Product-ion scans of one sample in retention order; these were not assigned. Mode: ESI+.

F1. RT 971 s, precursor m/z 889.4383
[468.2083,19], [467.2053,100], [355.0802,11], [312.3613,10], [184.0736,52], [92.0478,5]

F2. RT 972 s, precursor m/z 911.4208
[468.2083,26], [467.2051,100], [355.0799,12], [184.0735,42]

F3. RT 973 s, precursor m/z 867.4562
[445.2238,6], [334.1023,4], [333.0979,28], [315.0871,5], [235.1302,4], [221.9767,4], [220.9728,100], [202.9623,74], [184.0736,26]

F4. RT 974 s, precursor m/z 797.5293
[603.5363,12], [195.0031,100], [184.0736,62], [72.0816,37]

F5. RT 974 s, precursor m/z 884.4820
[467.2040,18], [445.2250,20], [333.1363,4], [333.0979,57], [220.9726,100], [202.9622,79], [198.9909,5], [184.0734,61], [92.0409,11], [71.0864,6]

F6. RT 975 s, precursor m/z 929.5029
[813.7891,13], [812.7826,10], [508.2700,11], [507.2698,53], [467.2069,31], [313.2739,24], [312.3269,10], [294.3160,5], [195.0033,100], [184.0728,19]

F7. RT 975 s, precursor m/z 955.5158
[534.2894,22], [533.2858,91], [515.2754,5], [467.2035,19], [441.2388,4], [364.6766,5], [339.2896,19], [327.2884,4], [195.0031,100], [184.0735,87], [176.9923,7], [86.0970,6]

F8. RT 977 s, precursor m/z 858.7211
[761.7598,12], [760.7539,20], [743.7471,39], [742.7446,48], [724.7393,7], [330.3365,16], [312.3259,25], [303.3098,4], [302.3054,40], [294.3160,7], [285.2985,12], [284.2950,77], [266.2860,13], [184.0735,100], [60.0451,16]

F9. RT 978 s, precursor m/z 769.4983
[597.4869,5], [579.5261,10], [575.5037,10], [195.0032,100], [184.0735,8], [72.0816,10]

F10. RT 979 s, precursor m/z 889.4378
[468.2081,19], [467.2053,100], [355.0804,11], [312.3628,11], [184.0736,59], [92.0481,4]

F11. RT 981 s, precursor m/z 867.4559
[445.2246,6], [333.0981,32], [315.0879,7], [220.9729,100], [202.9622,73], [184.0736,31]

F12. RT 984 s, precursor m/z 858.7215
[761.7583,10], [760.7569,22], [743.7466,33], [742.7446,59], [724.7299,9], [331.3383,4], [330.3351,16], [313.3282,7], [312.3271,28], [302.3051,42], [294.3155,4], [285.2985,9], [284.2947,90], [266.2845,21], [184.0737,100], [92.0407,4], [60.0453,17]

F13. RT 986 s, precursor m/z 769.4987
[597.4871,5], [579.5256,9], [575.5042,10], [195.0032,100], [184.0734,7], [72.0816,11]

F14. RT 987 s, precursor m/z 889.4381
[468.2074,21], [467.2053,100], [355.0804,12], [312.3623,14], [184.0735,69]

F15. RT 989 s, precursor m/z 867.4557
[467.2044,7], [445.2249,6], [333.0977,30], [220.9728,100], [202.9623,72], [184.0736,37]

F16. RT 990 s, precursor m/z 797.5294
[625.5198,6], [603.5346,10], [195.0032,100], [184.0735,49], [92.0485,6], [72.0816,38]

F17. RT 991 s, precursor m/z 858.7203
[761.7527,11], [760.7540,29], [743.7468,40], [742.7435,66], [725.7397,5], [724.7341,12], [330.3367,23], [312.3269,33], [303.3082,5], [302.3053,58], [285.2984,15], [284.2952,91], [266.2852,22], [184.0737,100], [95.0861,9], [92.0416,11], [89.0604,4], [60.0454,19]

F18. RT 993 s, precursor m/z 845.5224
[845.5241,35], [184.0735,100], [133.0862,4], [89.0602,8]

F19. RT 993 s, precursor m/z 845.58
[184.0735,100], [89.0603,6], [86.0971,4]

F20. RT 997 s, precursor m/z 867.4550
[445.2215,7], [333.0988,26], [315.0861,7], [220.9729,100], [202.9622,70], [184.0735,42]

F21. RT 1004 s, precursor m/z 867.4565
[467.2062,4], [445.2217,4], [333.0982,27], [315.0874,4], [220.9728,100], [202.9622,73], [184.0736,50], [92.0483,7]

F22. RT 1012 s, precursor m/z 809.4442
[809.4421,100], [626.5187,3], [625.5115,3], [619.5341,4], [467.2050,3], [339.2903,5], [312.3621,3], [184.0736,70], [146.9818,11], [95.0859,3], [92.0481,7], [89.0604,3], [86.0972,4]

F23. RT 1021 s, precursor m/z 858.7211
[761.7581,16], [760.7541,27], [743.7451,38], [742.7435,61], [725.7353,8], [724.7306,10], [330.3369,14], [313.3293,6], [312.3262,32], [303.3092,7], [302.3054,49], [294.3152,8], [285.2992,14], [284.2951,100], [266.2840,23], [184.0736,64], [60.0453,17]

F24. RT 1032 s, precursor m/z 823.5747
[823.5754,100], [771.1853,2], [592.5350,2], [586.2934,3], [467.2072,4], [425.4919,4], [424.4869,16], [421.2322,2], [365.1377,2], [326.3775,2], [312.3591,2], [279.2292,2], [185.0765,3], [184.0734,46], [101.0716,2], [92.0409,7], [89.0604,4], [83.0857,2]

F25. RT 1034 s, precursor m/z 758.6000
[259.1688,11], [195.0030,44], [184.0736,100], [177.1124,11], [133.0861,30], [117.0915,15], [97.1018,7], [95.0860,6], [92.0409,6], [89.0604,80], [87.0447,11], [85.1018,26], [73.0656,10], [71.0864,36], [57.0708,25]

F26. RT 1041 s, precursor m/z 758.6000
[587.4658,6], [361.2350,6], [195.0032,32], [184.0736,77], [177.1129,11], [133.0862,39], [117.0913,17], [99.1176,7], [97.1018,7], [89.0604,100], [87.0447,11], [85.1018,27], [73.0657,13], [71.0863,34], [57.0708,22]

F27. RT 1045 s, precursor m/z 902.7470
[805.7866,10], [804.7784,15], [787.7738,55], [786.7700,100], [769.7637,12], [768.7587,15], [467.2065,5], [330.3373,5], [326.3775,12], [312.3264,30], [302.3052,12], [294.3158,13], [285.2988,7], [284.2950,47], [266.2841,22], [184.0735,12], [97.1018,5], [95.0863,6]

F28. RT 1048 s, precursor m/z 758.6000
[587.4684,5], [312.3622,5], [195.0033,32], [184.0736,70], [177.1124,13], [133.0862,43], [117.0917,15], [111.1174,8], [99.1176,6], [97.1018,10], [89.0604,100], [87.0448,12], [85.1019,34], [83.0862,5], [73.0655,12], [71.0864,36], [59.0501,5], [57.0708,27]

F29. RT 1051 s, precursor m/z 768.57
[597.4852,6], [579.5255,18], [578.5223,49], [577.5190,8], [575.5038,14], [195.0032,100], [184.0736,10], [95.0862,4]

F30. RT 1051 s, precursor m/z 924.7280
[845.7775,71], [844.7741,100], [827.7706,60], [826.7612,97], [468.2041,5], [467.2054,23], [466.3764,7], [465.3748,17], [313.2733,32], [195.0030,7], [185.0775,8], [184.0735,78], [69.0454,4]

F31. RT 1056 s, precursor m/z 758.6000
[587.4664,4], [311.2931,7], [195.0034,53], [184.0736,88], [177.1130,16], [133.0863,44], [117.0914,18], [111.1174,8], [107.0707,4], [99.1173,10], [97.1019,9], [89.0604,100], [87.0448,10], [85.1019,39], [73.0656,17], [71.0864,44], [59.0501,4], [57.0708,37]

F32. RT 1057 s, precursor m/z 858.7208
[761.7567,16], [760.7542,26], [743.7466,36], [742.7437,57], [725.7392,7], [724.7355,10], [330.3363,13], [313.3293,8], [312.3261,37], [303.3092,8], [302.3058,43], [294.3158,5], [285.2986,13], [284.2950,100], [266.2847,19], [184.0736,40], [109.1017,6], [60.0453,19]

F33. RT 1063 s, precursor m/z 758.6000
[587.4694,8], [563.5028,9], [195.0033,56], [184.0736,100], [177.1126,24], [133.0861,43], [117.0915,22], [99.1174,12], [97.1021,14], [92.0411,9], [89.0604,100], [87.0447,13], [85.1018,46], [83.0862,9], [73.0656,17], [71.0863,48], [59.0499,10], [57.0708,37]

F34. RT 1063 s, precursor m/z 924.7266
[845.7759,54], [844.7719,93], [827.7673,52], [826.7625,100], [467.2058,20], [466.3753,5], [465.3746,18], [313.2730,24], [195.0036,9], [185.0774,5], [184.0736,46]

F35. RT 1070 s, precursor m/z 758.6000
[587.4695,5], [311.2950,8], [195.0031,58], [184.0734,85], [177.1124,22], [133.0863,53], [117.0917,22], [99.1172,9], [97.1018,9], [92.0414,7], [89.0604,100], [87.0447,15], [85.1019,34], [73.0655,12], [71.0864,44], [69.0456,5], [59.0499,8], [57.0708,33]

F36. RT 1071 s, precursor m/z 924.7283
[845.7751,48], [844.7724,97], [827.7642,60], [826.7626,100], [467.2051,21], [466.3762,4], [465.3767,14], [313.2730,14], [184.0736,39], [92.0482,6]

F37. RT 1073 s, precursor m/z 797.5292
[625.5162,4], [603.5350,8], [397.2704,4], [320.2561,5], [195.0033,100], [184.0736,21], [73.0293,4], [72.0817,28]

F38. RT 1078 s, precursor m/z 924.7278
[845.7768,53], [844.7734,91], [827.7648,58], [826.7629,100], [467.2060,23], [465.3736,19], [397.2711,11], [313.2737,4], [259.1694,8], [195.0031,8], [184.0738,33]

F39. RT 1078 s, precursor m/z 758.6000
[463.3588,11], [311.2945,13], [195.0031,69], [184.0736,89], [177.1121,16], [133.0862,59], [117.0916,17], [101.0716,10], [99.1173,11], [92.0477,10], [89.0604,100], [87.0449,13], [85.1019,33], [83.0862,12], [73.0656,19], [71.0864,49], [59.0500,10], [57.0708,38]

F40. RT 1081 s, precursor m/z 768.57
[597.4865,6], [579.5262,17], [578.5226,44], [577.5178,7], [575.5038,14], [195.0032,100], [184.0737,7], [95.0862,4], [71.0865,4]

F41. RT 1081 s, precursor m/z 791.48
[791.4794,11], [603.5350,100], [602.5225,5], [601.5208,9], [339.2896,7], [265.2523,11], [198.9747,18], [184.0735,13], [97.1017,4], [95.0862,7], [81.0706,5]

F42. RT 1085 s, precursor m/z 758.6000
[311.2948,11], [195.0033,60], [184.0736,70], [177.1125,20], [133.0862,64], [117.0914,24], [107.0707,8], [99.1176,10], [89.0605,100], [87.0449,17], [85.1019,37], [83.0862,9], [73.0656,16], [71.0864,58], [69.0707,5], [69.0456,9], [59.0500,10], [57.0708,43]

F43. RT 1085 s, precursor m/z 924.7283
[845.7775,49], [844.7738,88], [827.7657,49], [826.7629,100], [467.2058,20], [466.3762,10], [465.3741,22], [397.2709,12], [325.2128,8], [184.0737,27], [92.0415,7]

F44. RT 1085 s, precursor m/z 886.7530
[789.7866,13], [788.7900,28], [771.7792,23], [770.7774,37], [467.2047,20], [465.3726,5], [330.3357,28], [313.3287,21], [312.3618,5], [312.3263,99], [302.3059,19], [294.3153,18], [285.2993,6], [284.2949,51], [224.1839,18], [223.1806,100], [184.0736,76], [117.0916,5]

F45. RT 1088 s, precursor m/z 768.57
[597.4868,7], [579.5258,16], [578.5224,43], [577.5175,6], [575.5047,13], [195.0032,100], [184.0737,5], [95.0861,5]

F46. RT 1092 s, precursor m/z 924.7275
[845.7757,47], [844.7725,85], [827.7651,56], [826.7626,100], [467.2064,20], [466.3773,7], [465.3751,16], [397.2698,10], [325.2130,9], [184.0734,18]

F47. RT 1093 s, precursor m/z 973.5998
[973.5999,82], [570.3410,5], [467.2037,13], [312.3625,100], [92.0410,8], [73.0655,4]

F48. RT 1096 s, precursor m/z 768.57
[597.4866,6], [579.5263,15], [578.5229,40], [577.5190,6], [575.5041,12], [195.0033,100], [184.0737,5], [95.0862,4]

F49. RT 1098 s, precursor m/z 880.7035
[818.5671,5], [801.7526,41], [800.7473,79], [783.7381,57], [782.7380,100], [467.2054,6], [457.3277,5], [184.0737,18], [170.9113,4], [89.0604,4], [71.0863,13]

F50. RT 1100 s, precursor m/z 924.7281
[845.7773,62], [844.7739,100], [827.7662,54], [826.7629,99], [467.2055,15], [466.3772,11], [465.3730,25], [325.2123,11], [184.0736,18], [92.0481,6]

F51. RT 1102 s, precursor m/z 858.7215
[761.7556,15], [760.7537,29], [743.7485,29], [742.7433,51], [724.7361,6], [330.3372,14], [313.3284,6], [312.3264,34], [303.3090,5], [302.3056,40], [294.3165,7], [285.2982,14], [284.2950,100], [266.2844,21], [184.0733,15], [95.0861,5], [81.0705,5], [60.0453,19]

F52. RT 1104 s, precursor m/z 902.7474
[805.7830,13], [804.7796,16], [787.7736,56], [786.7697,100], [769.7599,11], [768.7615,18], [467.2050,7], [330.3365,8], [313.3297,5], [312.3262,33], [302.3054,13], [294.3160,17], [285.2980,9], [284.2947,55], [266.2842,24], [109.1015,4], [97.1019,5], [95.0864,7]

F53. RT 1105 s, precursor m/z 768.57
[597.4856,7], [579.5267,13], [578.5230,40], [577.5187,6], [575.5040,14], [195.0033,100], [184.0735,5], [95.0863,5]

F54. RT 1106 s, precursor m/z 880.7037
[801.7524,41], [800.7456,84], [795.4993,6], [794.4984,6], [783.7424,56], [782.7353,100], [467.2086,5], [427.4109,4], [198.9915,14], [198.9744,4], [184.0739,16], [71.0864,6]

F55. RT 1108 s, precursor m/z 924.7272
[845.7764,48], [844.7733,86], [827.7667,57], [826.7629,100], [467.2048,20], [466.3771,11], [465.3741,25], [325.2114,13], [184.0742,14]

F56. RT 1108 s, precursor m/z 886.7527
[789.7864,7], [788.7803,19], [771.7780,18], [770.7774,28], [752.7644,5], [467.2047,21], [330.3368,18], [313.3295,18], [312.3267,100], [294.3144,7], [285.2993,6], [284.2942,36], [266.2831,7], [224.1834,13], [223.1810,88], [184.0735,39], [92.0479,14], [81.0707,5]

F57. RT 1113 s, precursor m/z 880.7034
[818.5763,4], [801.7527,33], [800.7479,73], [783.7379,42], [782.7358,100], [312.3633,4], [184.0731,11], [89.0604,4], [71.0864,5]

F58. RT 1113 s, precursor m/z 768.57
[597.4858,7], [579.5264,13], [578.5228,35], [577.5183,5], [575.5040,14], [195.0032,100], [95.0861,4]

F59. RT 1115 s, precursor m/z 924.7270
[845.7774,47], [844.7725,87], [827.7662,51], [826.7626,100], [467.2069,16], [466.3764,15], [465.3745,30], [184.0736,9], [92.0408,5]

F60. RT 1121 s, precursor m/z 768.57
[597.4853,5], [579.5257,12], [578.5223,34], [577.5172,5], [575.5034,13], [195.0032,100]

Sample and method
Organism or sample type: Nostoc punctiforme
Acquired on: Q Exactive
Preparation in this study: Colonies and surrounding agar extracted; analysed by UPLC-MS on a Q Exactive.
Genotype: wild type
Strain: ATCC 29133 (PCC 73102)
Title: Nostoc punctiforme ATCC 29133
Accession: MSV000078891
